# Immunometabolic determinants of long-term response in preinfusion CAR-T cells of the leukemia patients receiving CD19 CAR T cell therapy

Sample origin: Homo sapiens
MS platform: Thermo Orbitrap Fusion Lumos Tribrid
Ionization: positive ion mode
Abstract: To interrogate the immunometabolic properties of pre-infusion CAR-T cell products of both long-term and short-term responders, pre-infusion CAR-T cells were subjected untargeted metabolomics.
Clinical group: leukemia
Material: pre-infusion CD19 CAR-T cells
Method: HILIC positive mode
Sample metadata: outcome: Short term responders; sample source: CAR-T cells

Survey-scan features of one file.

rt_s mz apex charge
540 180.088 5.6e5 1
540 188.092 3.2e5 -
540 293.908 3.5e5 -
540 231.098 1.5e5 -
540 387.957 1.3e5 -
541 386.047 8.4e5 1
541 90.091 3.7e5 -
541 262.907 3.2e5 -
541 154.044 1.8e5 -
541 152.057 4.9e5 -
541 275.935 2.7e5 -
541 305.001 1.2e5 -
541 295.903 1.1e5 -
541 546.045 1.0e5 -
542 283.019 4.2e5 -
542 243.027 3.8e5 -
542 236.957 1.9e5 -
542 137.071 1.3e5 -
542 431.073 1.0e5 -
542 145.050 9.8e4 -
543 123.055 6.4e5 -
543 501.059 3.6e5 -
543 465.103 2.1e5 -
543 261.030 1.6e5 -
543 344.119 1.4e5 -
543 345.106 1.2e5 -
543 205.082 1.1e5 -
543 336.140 1.1e5 -
543 593.019 9.4e4 -
544 403.082 5.9e5 -
544 513.015 3.9e5 -
544 563.080 1.5e5 -
544 87.092 5.1e5 -
544 492.156 2.6e5 1
545 210.993 7.5e5 -
545 178.283 3.3e5 -
545 761.192 2.4e5 1
545 374.130 1.6e5 -
545 156.042 1.3e5 -
545 664.116 1.2e5 -
545 379.085 9.7e4 -
545 250.025 9.2e4 -
545 335.095 1.1e6 1
545 124.052 7.0e5 -
545 305.085 6.6e5 1
545 300.129 6.1e5 1
545 174.076 5.4e5 -
545 404.176 4.8e5 1
545 348.070 4.0e5 -
545 103.039 3.7e5 -
545 161.044 3.6e5 -
545 295.103 3.0e5 -
545 265.092 2.9e5 -
545 773.149 2.9e5 1
545 87.044 2.7e5 -
545 143.034 2.4e5 -
545 390.161 2.3e5 -
545 328.124 1.8e5 -
545 755.176 1.8e5 1
545 506.172 1.6e5 -
545 95.274 1.5e5 -
545 365.127 1.5e5 -
545 417.172 1.4e5 -
545 282.118 1.2e5 -
545 312.129 1.2e5 -
545 95.276 1.1e5 -
545 273.037 1.0e5 -
545 484.248 1.0e5 -
546 73.028 4.6e5 -
546 276.119 2.4e5 -
546 468.057 2.1e5 -
546 734.256 1.9e5 -
546 415.038 1.8e5 -
546 113.023 1.7e5 -
546 214.092 1.7e5 -
546 333.079 1.4e5 -
546 479.065 1.4e5 -
546 99.044 1.2e5 -
546 163.060 1.2e5 -
546 81.033 1.2e5 -
546 196.082 1.1e5 -
546 372.979 9.4e4 -
547 228.020 9.3e5 -
547 229.004 5.1e5 -
547 582.061 3.0e5 1
547 495.042 2.0e5 -
547 186.993 1.7e5 -
547 261.037 1.4e5 -
547 219.005 1.3e5 -
547 556.057 1.2e5 -
548 122.081 2.9e5 -
548 129.102 4.1e5 -
548 96.044 3.9e5 -
548 515.010 1.5e5 -
548 176.116 9.2e4 -
549 74.096 1.1e6 -
549 489.115 6.0e5 1
549 130.097 4.9e5 -
549 178.285 1.7e5 -
549 127.098 1.5e5 -
